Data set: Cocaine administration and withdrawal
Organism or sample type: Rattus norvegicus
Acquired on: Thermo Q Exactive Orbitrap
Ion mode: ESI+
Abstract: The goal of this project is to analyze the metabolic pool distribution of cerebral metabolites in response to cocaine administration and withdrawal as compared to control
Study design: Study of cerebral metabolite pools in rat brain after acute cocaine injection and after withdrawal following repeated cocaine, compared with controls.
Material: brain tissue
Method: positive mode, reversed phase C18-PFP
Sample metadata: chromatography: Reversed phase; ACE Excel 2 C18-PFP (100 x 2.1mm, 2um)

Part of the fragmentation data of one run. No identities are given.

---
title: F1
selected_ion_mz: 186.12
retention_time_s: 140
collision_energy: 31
MZ: [169.02,167.07,110.11,168.19,123.19,157.21,151.15,139.19,126.21,140.12,149.14,170.08,141.09,158.13,153.08,111.12,143.17,125.08,159.04,85.04,138.39,142.26]
intensity: [1.00,0.83,0.53,0.49,0.20,0.16,0.14,0.12,0.12,0.10,0.10,0.10,0.08,0.07,0.07,0.06,0.05,0.05,0.05,0.04,0.04,0.04]

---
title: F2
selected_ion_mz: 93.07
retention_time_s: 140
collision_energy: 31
MZ: [75.07,57.15,77.20]
intensity: [1.00,0.12,0.05]

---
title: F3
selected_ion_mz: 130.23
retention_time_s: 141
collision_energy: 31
MZ: [74.11,130.16,57.15,84.17,112.08,75.20]
intensity: [1.00,0.50,0.16,0.06,0.06,0.03]

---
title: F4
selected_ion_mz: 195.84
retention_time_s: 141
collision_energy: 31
MZ: [163.98,153.15,177.13,178.09,154.20,151.07,167.09,152.22,133.13,89.11]
intensity: [1.00,0.07,0.06,0.06,0.05,0.03,0.03,0.03,0.03,0.02]

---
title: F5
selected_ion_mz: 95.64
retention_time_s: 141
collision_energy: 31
MZ: [67.17,95.38,77.22,59.45,81.11,68.20]
intensity: [1.00,0.09,0.07,0.06,0.05,0.03]

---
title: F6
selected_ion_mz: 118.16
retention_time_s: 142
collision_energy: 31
MZ: [72.10,100.03]
intensity: [1.00,0.04]

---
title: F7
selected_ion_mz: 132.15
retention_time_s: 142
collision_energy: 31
MZ: [86.09,113.04,114.06,75.14]
intensity: [1.00,0.03,0.03,0.02]

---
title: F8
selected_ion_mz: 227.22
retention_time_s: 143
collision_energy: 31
MZ: [209.19,100.14]
intensity: [1.00,0.04]

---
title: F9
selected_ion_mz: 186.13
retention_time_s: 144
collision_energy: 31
MZ: [169.02,167.04,168.23,110.12,123.18,157.09,151.05,170.03,139.11,149.17,140.11,126.16,141.15,158.19,153.11,138.03,142.99,111.11,85.20,125.14,107.12,129.15]
intensity: [1.00,0.67,0.47,0.37,0.27,0.17,0.14,0.13,0.13,0.07,0.06,0.06,0.06,0.05,0.05,0.05,0.05,0.04,0.04,0.04,0.04,0.03]

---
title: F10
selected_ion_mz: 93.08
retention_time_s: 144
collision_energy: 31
MZ: [75.11,57.18,93.41,60.25,77.35]
intensity: [1.00,0.09,0.04,0.02,0.02]

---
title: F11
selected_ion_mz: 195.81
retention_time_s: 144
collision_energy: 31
MZ: [163.91,177.08,178.05,151.06,154.16,179.02,133.21,153.19,167.12,89.06,137.23]
intensity: [1.00,0.07,0.06,0.04,0.04,0.03,0.03,0.02,0.02,0.02,0.02]

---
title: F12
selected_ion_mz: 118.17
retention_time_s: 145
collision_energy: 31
MZ: [72.11,100.10]
intensity: [1.00,0.04]

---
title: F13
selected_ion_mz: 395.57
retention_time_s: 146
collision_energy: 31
MZ: [350.14,225.17,386.53,156.17,274.95,153.08,351.21,332.19,315.22,225.82,361.96,377.26,376.24,371.22,264.98,368.07,363.38,276.26,314.35,227.22,294.17,293.19]
intensity: [1.00,0.65,0.25,0.18,0.16,0.15,0.15,0.14,0.12,0.12,0.08,0.08,0.08,0.06,0.05,0.05,0.05,0.05,0.05,0.05,0.05,0.04]

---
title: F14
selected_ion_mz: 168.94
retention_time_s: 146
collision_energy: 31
MZ: [151.09,141.15,137.06,123.13,150.20,107.08,109.20,140.23,152.12]
intensity: [1.00,0.28,0.17,0.16,0.15,0.09,0.06,0.05,0.04]

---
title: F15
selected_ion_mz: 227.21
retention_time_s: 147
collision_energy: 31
MZ: [209.16,100.16,210.16]
intensity: [1.00,0.06,0.02]

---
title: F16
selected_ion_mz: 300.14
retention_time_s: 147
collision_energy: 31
MZ: [283.15]
intensity: [1.00]

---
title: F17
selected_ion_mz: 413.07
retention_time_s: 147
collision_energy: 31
MZ: [281.09]
intensity: [1.00]

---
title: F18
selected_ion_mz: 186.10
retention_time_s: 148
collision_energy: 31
MZ: [167.07,169.06,110.05,168.25,157.03,140.11,170.12,139.19,123.19,126.06,149.19,141.06,85.17,151.14,153.02,158.18,125.07,111.16,143.12,150.14,144.17,138.10]
intensity: [1.00,0.64,0.54,0.47,0.32,0.15,0.14,0.13,0.12,0.11,0.10,0.08,0.07,0.07,0.07,0.07,0.06,0.06,0.05,0.05,0.05,0.05]

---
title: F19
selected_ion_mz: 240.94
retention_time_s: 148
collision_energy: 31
MZ: [223.07,222.06,224.12,143.18,164.06,196.20,195.06,105.04,194.14,212.95,213.86,211.03,181.18,166.19,208.00,212.16,180.04,133.16,161.54,210.00,182.09,209.08]
intensity: [1.00,0.66,0.29,0.19,0.19,0.19,0.17,0.16,0.15,0.14,0.12,0.12,0.11,0.11,0.10,0.10,0.09,0.09,0.09,0.08,0.08,0.08]

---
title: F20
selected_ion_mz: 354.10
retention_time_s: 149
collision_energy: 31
MZ: [308.06,337.04,309.08,178.04,336.09,297.05,338.10,278.95,319.08,318.06,291.08,251.08,236.07]
intensity: [1.00,0.45,0.12,0.12,0.08,0.06,0.06,0.05,0.05,0.05,0.05,0.04,0.03]

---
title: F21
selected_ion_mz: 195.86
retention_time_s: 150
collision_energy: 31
MZ: [163.91,178.08,177.08,151.01,154.09,179.10,89.12,167.13,133.13,181.72]
intensity: [1.00,0.08,0.06,0.05,0.04,0.03,0.03,0.03,0.03,0.02]

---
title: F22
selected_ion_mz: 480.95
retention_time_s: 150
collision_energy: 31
MZ: [438.17,432.25,455.78,469.20,379.20,266.14,440.25,418.94,422.79,248.18,451.23,351.23,463.24,446.60,380.20,341.19,461.93,444.03,389.45,415.78,413.05,423.50]
intensity: [1.00,0.73,0.57,0.51,0.22,0.19,0.12,0.12,0.11,0.10,0.08,0.07,0.06,0.06,0.05,0.05,0.04,0.04,0.04,0.04,0.04,0.04]

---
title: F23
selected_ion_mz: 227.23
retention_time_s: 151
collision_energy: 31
MZ: [209.15,100.17,210.18]
intensity: [1.00,0.05,0.03]

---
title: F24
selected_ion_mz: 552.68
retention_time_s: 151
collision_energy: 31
MZ: [276.10,543.80,259.16,483.81,277.18,544.44,242.09,511.51,165.18,539.34,260.03,186.09,533.64,248.02,540.33,243.10,512.67,498.35,156.26,532.44]
intensity: [1.00,0.44,0.38,0.32,0.17,0.16,0.12,0.11,0.07,0.05,0.04,0.03,0.03,0.03,0.02,0.02,0.02,0.02,0.02,0.02]

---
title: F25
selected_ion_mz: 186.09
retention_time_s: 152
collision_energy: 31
MZ: [169.03,167.07,168.22,110.21,123.16,157.09,151.23,126.18,139.11,170.12,150.63,143.10,140.17,141.06,158.21,149.15,111.13,125.22,138.21,154.09,153.10,109.53]
intensity: [1.00,0.74,0.48,0.33,0.24,0.16,0.12,0.11,0.11,0.09,0.07,0.07,0.07,0.06,0.06,0.06,0.06,0.04,0.04,0.04,0.03,0.03]

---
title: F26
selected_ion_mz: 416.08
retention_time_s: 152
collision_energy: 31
MZ: [399.04,343.15]
intensity: [1.00,0.04]

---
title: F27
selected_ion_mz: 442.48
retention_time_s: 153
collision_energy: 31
MZ: [276.15,259.09,156.06,165.07,427.39,277.23,396.15,409.45,260.00,433.77,395.39,242.13,412.19,422.34,415.71,368.52,432.42,303.66,425.06,247.95,166.12,278.16]
intensity: [1.00,0.43,0.23,0.23,0.21,0.18,0.13,0.09,0.09,0.08,0.07,0.07,0.06,0.05,0.05,0.04,0.03,0.03,0.03,0.03,0.03,0.03]

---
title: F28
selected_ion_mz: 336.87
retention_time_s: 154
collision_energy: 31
MZ: [295.12,319.16,310.24,278.20,309.13,320.17,188.15,304.11,308.15,318.43,290.20,277.55,291.09,292.19,294.11,246.28,305.20,293.17,301.37,213.11,317.53,132.18]
intensity: [1.00,0.37,0.34,0.25,0.21,0.19,0.18,0.17,0.17,0.15,0.15,0.14,0.14,0.13,0.12,0.08,0.07,0.06,0.06,0.06,0.06,0.06]

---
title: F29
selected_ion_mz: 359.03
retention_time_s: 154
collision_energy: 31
MZ: [191.07,190.10,341.23,342.20,329.16,330.15,359.07,328.20,340.07]
intensity: [1.00,0.66,0.21,0.18,0.10,0.09,0.04,0.04,0.02]

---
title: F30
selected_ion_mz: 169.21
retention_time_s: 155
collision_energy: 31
MZ: [151.11,150.10,152.20]
intensity: [1.00,0.14,0.08]

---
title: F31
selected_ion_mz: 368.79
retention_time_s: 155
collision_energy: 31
MZ: [185.12,339.04,341.20,324.19,281.02,338.02,350.24,351.12,360.21,340.12,295.17,349.63,275.00,300.46,355.45,352.04,347.97,361.30,354.49,260.18,309.39,231.19]
intensity: [1.00,0.64,0.57,0.32,0.25,0.25,0.25,0.22,0.19,0.18,0.14,0.11,0.10,0.09,0.09,0.08,0.07,0.07,0.07,0.07,0.06,0.06]

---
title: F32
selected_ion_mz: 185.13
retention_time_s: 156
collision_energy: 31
MZ: [110.05,167.07,111.13]
intensity: [1.00,0.28,0.02]

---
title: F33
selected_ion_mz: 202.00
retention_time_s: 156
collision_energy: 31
MZ: [159.06,184.12,185.15,142.11,183.07,156.09,160.16,129.03,143.15,155.13,102.13,111.14,157.18,110.09,173.20,175.04,174.14,161.16,140.11,154.11,109.22,130.14]
intensity: [1.00,0.32,0.30,0.22,0.21,0.16,0.14,0.09,0.07,0.06,0.05,0.05,0.04,0.04,0.03,0.03,0.03,0.03,0.02,0.02,0.02,0.02]

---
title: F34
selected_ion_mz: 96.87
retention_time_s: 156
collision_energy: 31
MZ: [79.19,69.16,55.18]
intensity: [1.00,0.56,0.28]

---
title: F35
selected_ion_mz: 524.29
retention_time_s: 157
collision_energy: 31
MZ: [492.85,469.23,511.91,498.73,418.92,480.89,490.25,517.68,475.07,506.06,459.81,438.18,440.29,508.20,377.16,462.12,491.23,493.78,471.29,483.61,506.95,463.12]
intensity: [1.00,0.76,0.67,0.38,0.29,0.29,0.26,0.21,0.20,0.18,0.17,0.14,0.09,0.09,0.09,0.08,0.06,0.06,0.06,0.06,0.05,0.05]

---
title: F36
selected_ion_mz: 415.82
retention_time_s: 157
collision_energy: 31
MZ: [399.06,398.25,357.14,356.10,397.06,385.18,371.03,381.06,384.04,343.04,340.14,355.05,339.15,396.07,387.16,327.02,249.08,405.87,372.14,407.77,353.15,401.39]
intensity: [1.00,1.00,0.44,0.32,0.21,0.19,0.17,0.14,0.11,0.10,0.09,0.09,0.09,0.09,0.09,0.09,0.08,0.08,0.07,0.06,0.06,0.05]

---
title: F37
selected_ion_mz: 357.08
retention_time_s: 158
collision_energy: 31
MZ: [340.11]
intensity: [1.00]

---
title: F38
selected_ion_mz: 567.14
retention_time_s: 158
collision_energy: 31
MZ: [511.58,515.82,557.91,333.07,205.07,177.20,512.52,549.12,510.97,552.39]
intensity: [1.00,0.20,0.12,0.08,0.07,0.07,0.03,0.03,0.02,0.02]

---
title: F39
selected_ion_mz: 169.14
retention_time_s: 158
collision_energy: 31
MZ: [151.15,150.11]
intensity: [1.00,0.16]

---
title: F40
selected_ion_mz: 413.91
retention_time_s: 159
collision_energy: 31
MZ: [355.17,397.13,396.13,368.37,395.38,367.18,328.25,340.09,354.36,385.30,156.12,383.57,369.25,404.42,353.07,284.53,226.24,378.29,276.09,363.79,341.26,327.43]
intensity: [1.00,0.49,0.41,0.27,0.21,0.18,0.17,0.15,0.12,0.12,0.10,0.10,0.09,0.07,0.07,0.06,0.05,0.05,0.05,0.05,0.05,0.04]

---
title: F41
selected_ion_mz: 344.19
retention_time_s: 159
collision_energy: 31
MZ: [327.16]
intensity: [1.00]

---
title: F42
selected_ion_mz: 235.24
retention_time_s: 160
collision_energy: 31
MZ: [86.13,87.19]
intensity: [1.00,0.05]

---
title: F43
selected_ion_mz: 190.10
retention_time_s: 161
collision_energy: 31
MZ: [172.02,190.04,173.03,144.05]
intensity: [1.00,0.24,0.09,0.08]

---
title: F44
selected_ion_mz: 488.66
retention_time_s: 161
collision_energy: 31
MZ: [276.15,479.79,259.15,277.06,165.15,242.03,440.96,447.35,475.43,477.94,423.31,449.25,156.20,470.41,420.05,454.42,442.03,451.36,260.25,248.18,450.24,480.60]
intensity: [1.00,0.50,0.38,0.18,0.16,0.11,0.11,0.08,0.08,0.05,0.05,0.04,0.04,0.04,0.03,0.03,0.03,0.03,0.02,0.02,0.02,0.02]

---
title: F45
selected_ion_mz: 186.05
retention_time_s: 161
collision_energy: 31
MZ: [110.07,167.05,169.07,168.25,123.20,157.14,140.12,139.09,126.12,111.17,170.10,151.10,149.14,141.08,142.94,153.99,138.30,153.05,150.20,158.16,125.08,156.52]
intensity: [1.00,0.88,0.57,0.39,0.13,0.12,0.12,0.11,0.11,0.10,0.08,0.07,0.06,0.05,0.05,0.04,0.04,0.04,0.04,0.03,0.03,0.03]

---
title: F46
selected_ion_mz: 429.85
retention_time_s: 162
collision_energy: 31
MZ: [407.83,345.25,399.08,286.94,358.19,343.91,393.73,418.28,237.24,346.27,399.94,349.82,358.83,228.32,385.95,385.26,394.34,408.72,390.11,301.10,287.98,349.22]
intensity: [1.00,0.64,0.32,0.30,0.20,0.19,0.15,0.12,0.10,0.09,0.08,0.08,0.07,0.06,0.06,0.06,0.05,0.05,0.05,0.03,0.03,0.03]

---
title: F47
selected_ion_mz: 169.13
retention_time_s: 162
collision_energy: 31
MZ: [151.13,150.17,152.09]
intensity: [1.00,0.29,0.05]

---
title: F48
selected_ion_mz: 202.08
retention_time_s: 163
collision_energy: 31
MZ: [156.05,155.09,184.99,154.10,184.14,157.09]
intensity: [1.00,0.26,0.09,0.05,0.04,0.03]

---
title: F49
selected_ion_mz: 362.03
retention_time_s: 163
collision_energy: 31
MZ: [344.07]
intensity: [1.00]

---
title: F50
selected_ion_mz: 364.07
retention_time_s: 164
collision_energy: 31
MZ: [346.11,345.15]
intensity: [1.00,0.48]

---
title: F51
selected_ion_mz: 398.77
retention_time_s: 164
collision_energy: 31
MZ: [341.16,354.08,200.11,352.27,307.28,380.16,381.25,308.10,336.25,247.23,192.08,339.60,244.17,356.33,218.21,323.51,281.80,366.28,188.93,266.27,236.14,382.83]
intensity: [1.00,0.62,0.53,0.42,0.37,0.36,0.32,0.28,0.19,0.19,0.17,0.16,0.16,0.12,0.11,0.11,0.10,0.10,0.10,0.09,0.09,0.08]

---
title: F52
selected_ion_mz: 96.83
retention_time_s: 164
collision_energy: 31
MZ: [79.32,69.09,55.04]
intensity: [1.00,0.57,0.36]

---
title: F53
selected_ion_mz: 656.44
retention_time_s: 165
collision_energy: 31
MZ: [644.84,595.54,643.13,623.28,647.64,644.08,630.21,590.90,563.16,636.76,569.38,416.27,638.55,245.09,586.82,627.72,618.97,646.20,632.63,546.26,639.38]
intensity: [1.00,0.24,0.11,0.09,0.08,0.06,0.05,0.04,0.04,0.04,0.04,0.04,0.03,0.03,0.03,0.03,0.03,0.03,0.03,0.03,0.02]

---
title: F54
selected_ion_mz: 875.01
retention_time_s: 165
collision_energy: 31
MZ: [823.22,863.47,793.81,664.22,862.59,836.69,817.32,793.13,830.45,824.64,853.15,831.10,829.73,761.57,674.32,720.84,856.79,755.51,787.76,837.45,691.47,840.12]
intensity: [1.00,0.51,0.45,0.44,0.26,0.26,0.25,0.23,0.23,0.20,0.19,0.15,0.14,0.14,0.13,0.13,0.12,0.12,0.12,0.12,0.11,0.11]

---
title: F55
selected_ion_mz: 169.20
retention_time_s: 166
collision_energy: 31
MZ: [151.10,150.21,152.10,141.13]
intensity: [1.00,0.31,0.28,0.02]

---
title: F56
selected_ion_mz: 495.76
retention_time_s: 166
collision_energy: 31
MZ: [276.11,486.78,259.08,165.11,277.16,449.42,482.43,242.15,487.50,440.94,260.14,450.28,156.14,350.26,454.34,484.79,461.50,384.65]
intensity: [1.00,0.46,0.29,0.15,0.13,0.07,0.07,0.07,0.07,0.06,0.06,0.05,0.04,0.04,0.04,0.03,0.03,0.02]

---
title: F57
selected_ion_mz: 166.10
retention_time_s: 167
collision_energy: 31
MZ: [149.04,120.12,138.12,148.25,132.97,137.11,123.17,134.06,147.05,124.17,119.18,135.01,121.13,139.15,135.96,131.98,109.16]
intensity: [1.00,0.65,0.40,0.20,0.17,0.11,0.11,0.09,0.08,0.05,0.04,0.04,0.03,0.03,0.03,0.03,0.02]

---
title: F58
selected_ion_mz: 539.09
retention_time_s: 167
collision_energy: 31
MZ: [377.19]
intensity: [1.00]

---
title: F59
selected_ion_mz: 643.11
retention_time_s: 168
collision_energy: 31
MZ: [587.05,619.37,580.99,620.23,450.25,379.27,598.72,624.07,610.96,613.19,451.30,551.63,615.11,604.68,588.29,495.90,380.39,351.29,631.16,599.48,616.16,625.14]
intensity: [1.00,0.91,0.15,0.12,0.12,0.09,0.07,0.06,0.05,0.05,0.05,0.04,0.04,0.04,0.03,0.03,0.03,0.03,0.03,0.03,0.03,0.03]

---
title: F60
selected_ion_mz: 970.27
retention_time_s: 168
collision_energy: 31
MZ: [944.04,929.59,940.54,936.88,957.78,947.35,959.53,922.62,926.53,954.12,916.73,925.88,930.59,956.08,938.26,921.26,920.14,950.76,943.04,896.61,897.41,915.95]
intensity: [1.00,0.44,0.43,0.29,0.26,0.25,0.23,0.18,0.16,0.16,0.14,0.14,0.13,0.11,0.10,0.10,0.10,0.10,0.09,0.09,0.09,0.08]

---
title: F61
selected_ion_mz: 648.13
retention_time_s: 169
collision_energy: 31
MZ: [556.34,276.17,636.51,622.98,259.17,599.22,531.25,242.14,593.20,277.20,593.96,557.40,587.66,605.37,531.99,588.43]
intensity: [1.00,0.32,0.26,0.16,0.14,0.11,0.06,0.05,0.04,0.04,0.03,0.03,0.03,0.03,0.03,0.02]

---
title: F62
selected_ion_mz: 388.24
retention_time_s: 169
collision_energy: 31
MZ: [371.27]
intensity: [1.00]

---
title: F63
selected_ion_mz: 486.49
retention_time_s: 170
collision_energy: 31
MZ: [276.14,259.05,165.16,467.46,277.16,477.73,463.26,440.41,242.10,445.26,449.96,260.10,418.64,438.45,384.43,441.38,375.64,439.16,468.61,341.24,278.17,456.13]
intensity: [1.00,0.38,0.21,0.19,0.15,0.12,0.12,0.09,0.09,0.07,0.07,0.06,0.05,0.05,0.05,0.04,0.04,0.03,0.03,0.03,0.02,0.02]
